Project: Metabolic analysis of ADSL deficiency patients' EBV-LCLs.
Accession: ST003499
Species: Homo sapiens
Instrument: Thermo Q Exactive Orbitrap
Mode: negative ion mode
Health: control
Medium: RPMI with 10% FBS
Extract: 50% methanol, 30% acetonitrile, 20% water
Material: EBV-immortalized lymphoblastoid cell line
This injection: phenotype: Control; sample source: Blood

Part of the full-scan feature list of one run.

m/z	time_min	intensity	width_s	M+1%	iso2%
156.914	18.41	2.9e5	13	-	-
398.818	18.41	2.6e5	9	-	-
360.798	18.41	2.4e5	11	-	-
177.931	18.41	2.3e5	14	-	-
480.738	18.41	2.3e5	13	-	-
294.826	18.41	1.7e5	9	-	-
458.757	18.41	1.7e5	10	-	-
422.799	18.41	1.6e5	10	-	-
156.939	18.41	1.6e5	18	-	-
520.756	18.41	1.5e5	11	-	-
240.858	18.41	1.1e5	10	-	-
222.903	18.41	1.1e5	13	-	-
438.772	18.41	9.9e4	11	-	-
125.899	18.41	8.4e4	13	-	-
460.755	18.41	7.4e4	8	-	-
112.962	18.41	7.3e4	16	-	-
536.731	18.41	6.9e4	5	-	-
256.864	18.41	6.5e4	15	-	-
642.695	18.41	5.8e4	9	-	-
97.965	18.41	5.4e4	6	-	-
100.965	18.43	3.5e5	19	-	-
254.863	18.43	3.2e5	14	-	-
436.774	18.43	3.0e5	9	-	-
338.816	18.43	3.0e5	10	-	-
374.774	18.43	2.1e5	10	-	-
414.767	18.43	2.0e5	11	-	-
190.892	18.43	1.0e5	14	-	-
580.694	18.43	9.7e4	10	-	-
558.713	18.43	9.1e4	8	-	-
416.765	18.43	8.6e4	6	-	-
602.677	18.43	8.4e4	11	-	-
320.835	18.43	7.4e4	19	-	-
384.842	18.43	6.7e4	8	-	-
376.811	18.43	6.6e4	10	-	-
474.730	18.43	6.4e4	5	-	-
376.772	18.43	6.4e4	9	-	-
108.046	18.43	6.2e4	8	-	-
130.975	18.43	6.0e4	11	-	-
400.817	18.43	5.8e4	11	-	-
200.921	18.43	5.5e4	10	-	-
172.926	18.45	2.6e5	13	-	-
262.904	18.45	1.7e5	14	-	-
183.965	18.45	1.5e5	18	-	-
116.963	18.45	1.5e5	17	-	-
196.926	18.45	1.1e5	14	-	-
210.882	18.45	9.8e4	10	-	-
141.980	18.45	9.5e4	14	-	-
194.949	18.45	7.0e4	11	-	-
144.954	18.47	1.9e5	20	-	-
160.955	18.47	7.4e4	11	-	-
125.900	18.49	1.6e5	25	-	-
219.186	18.49	7.8e4	19	-	-
216.907	18.53	6.0e4	17	-	-
219.164	18.58	8.2e4	18	-	-
99.009	18.58	5.9e4	22	-	-
114.938	18.60	5.3e4	6	-	-
432.816	18.64	1.6e5	13	-	-
538.781	18.64	7.2e4	9	-	-
472.809	18.64	6.0e4	9	-	-
99.009	18.64	5.2e4	6	-	-
416.843	18.68	2.2e5	20	-	-
350.871	18.68	2.2e5	22	-	-
125.900	18.68	1.2e5	9	-	-
344.853	18.68	6.8e4	18	-	-
206.950	18.70	2.5e5	71	-	-
219.186	18.70	7.9e4	14	-	-
115.004	18.70	5.6e4	17	-	-
456.835	18.74	6.4e4	20	-	-
355.873	18.74	5.2e4	23	-	-
78.919	18.77	2.0e5	17	-	-
522.807	18.77	7.3e4	17	-	-
352.865	18.77	6.9e4	13	-	-
405.847	18.77	6.3e4	17	-	-
125.900	18.79	1.1e5	11	-	-
101.981	18.79	9.1e4	80	-	-
408.855	18.79	6.5e4	20	-	-
375.869	18.79	5.2e4	18	-	-
400.868	18.85	3.3e5	61	-	-
367.882	18.85	8.0e4	28	-	-
129.092	18.87	5.2e5	32	-	-
347.886	18.87	7.7e4	33	-	-
100.989	18.87	6.1e4	15	-	-
219.144	18.87	5.1e4	19	-	-
172.958	18.89	5.6e5	92	-	-
397.860	18.96	9.0e4	41	-	-
506.833	18.96	7.0e4	43	-	-
115.004	18.96	5.6e4	5	-	-
111.009	18.96	5.1e4	164	-	-
417.856	18.96	5.0e4	41	-	-
125.900	18.98	1.1e5	14	-	-
219.164	18.98	7.8e4	27	-	-
130.964	18.98	5.6e4	147	-	-
105.936	19.02	4.4e5	25	-	-
440.861	19.02	1.1e5	59	-	-
612.798	19.02	5.8e4	41	-	-
364.874	19.06	7.3e4	56	-	-
344.878	19.09	9.0e4	59	-	-
98.025	19.11	3.0e5	11	-	-
370.873	19.11	5.9e4	92	-	-
138.020	19.15	7.0e5	17	-	-
122.994	19.15	7.6e4	18	-	-
73.030	19.17	3.8e5	41	5	-
219.187	19.17	8.6e4	22	-	-
96.960	19.19	8.7e4	175	-	-
330.881	19.19	5.4e4	47	-	-
115.004	19.19	5.3e4	6	-	-
311.892	19.21	8.0e4	63	-	-
80.917	19.23	2.5e5	41	-	-
91.040	19.28	2.9e5	13	-	-
102.020	19.28	5.7e4	212	-	-
125.900	19.30	1.1e5	26	-	-
219.186	19.30	6.3e4	15	-	-
78.959	19.34	1.0e5	180	-	-
158.944	19.40	9.1e4	129	-	-
123.946	19.40	6.1e4	13	-	-
219.186	19.43	7.3e4	11	-	-
192.911	19.43	6.6e4	37	-	-
98.025	19.45	3.3e5	35	-	-
434.844	19.45	9.6e4	278	-	-
272.883	19.47	9.0e4	10	-	-
195.906	19.49	2.3e5	72	-	-
196.903	19.49	5.8e4	47	-	-
138.020	19.51	6.5e5	24	-	-
394.851	19.51	1.6e5	290	-	-
341.869	19.51	5.3e4	82	-	-
156.943	19.53	6.2e5	50	-	-
264.908	19.53	7.2e4	120	-	-
125.900	19.57	1.2e5	8	-	-
146.966	19.64	3.1e5	91	-	-
84.009	19.68	6.9e5	18	-	-
91.040	19.68	3.0e5	13	-	-
308.883	19.70	5.9e4	83	-	-
235.954	19.70	5.2e4	77	-	-
125.900	19.75	1.0e5	10	-	-
219.186	19.77	6.6e4	13	-	-
99.009	19.77	5.4e4	43	-	-
114.938	19.79	9.0e4	86	-	-
125.900	19.83	1.0e5	14	-	-
105.936	19.85	4.0e5	47	-	-
117.929	19.92	1.6e5	83	-	-
123.946	19.92	1.2e5	5	-	-
99.926	19.92	7.1e4	69	-	-
114.934	19.92	6.4e4	72	-	-
288.887	19.94	8.5e4	124	-	-
219.186	19.96	7.6e4	15	-	-
84.009	19.98	6.8e5	8	-	-
73.030	19.98	3.5e5	8	-	-
152.927	19.98	5.0e4	105	-	-
138.020	20.04	6.7e5	32	-	-
125.900	20.04	1.1e5	11	-	-
255.901	20.04	5.3e4	84	-	-
328.879	20.06	1.9e5	301	-	-
180.958	20.06	8.9e4	157	-	-
98.025	20.09	3.3e5	23	-	-
246.930	20.09	7.7e4	193	-	-
84.009	20.11	6.3e5	13	-	-
114.938	20.11	7.0e4	9	-	-
73.030	20.15	3.7e5	18	-	-
125.900	20.19	1.1e5	17	-	-
84.009	20.28	6.5e5	21	-	-
156.943	20.30	5.5e5	6	-	-
114.938	20.30	9.2e4	12	-	-
120.972	20.32	3.0e5	180	-	-
98.025	20.34	2.9e5	10	-	-
134.961	20.34	2.5e5	162	-	-
262.908	20.34	2.1e5	286	-	-
91.040	20.36	3.4e5	41	-	-
240.144	20.38	8.6e4	92	-	-
219.164	20.38	7.8e4	38	-	-
266.929	20.38	6.1e4	139	-	-
156.943	20.43	5.8e5	18	-	-
222.915	20.43	2.8e5	179	-	-
219.186	20.43	7.2e4	10	-	-
100.988	20.43	5.9e4	14	-	-
73.030	20.45	3.3e5	10	-	-
125.900	20.45	1.0e5	6	-	-
118.009	20.45	6.6e4	138	-	-
114.938	20.49	7.1e4	12	-	-
191.056	20.49	6.8e4	69	-	-
147.030	20.51	1.4e5	50	-	-
172.970	20.51	1.2e5	157	-	-
207.087	20.51	5.2e4	42	-	-
219.186	20.53	7.2e4	13	-	-
98.025	20.56	3.2e5	12	-	-
200.957	20.56	7.5e4	161	-	-
73.030	20.60	3.5e5	32	-	-
91.040	20.60	3.0e5	15	-	-
74.994	20.62	2.1e5	162	-	-
125.900	20.62	1.1e5	18	-	-
122.994	20.62	6.5e4	8	-	-
170.102	20.66	1.0e5	38	-	-
191.020	20.68	1.8e5	161	-	-
175.061	20.68	1.6e5	55	-	-
114.938	20.68	7.4e4	9	-	-
84.009	20.71	6.5e5	12	-	-
105.936	20.71	3.2e5	15	-	-
219.186	20.71	6.5e4	15	-	-
156.943	20.75	5.4e5	40	-	-
91.040	20.75	3.0e5	19	-	-
94.964	20.75	6.7e4	156	-	-
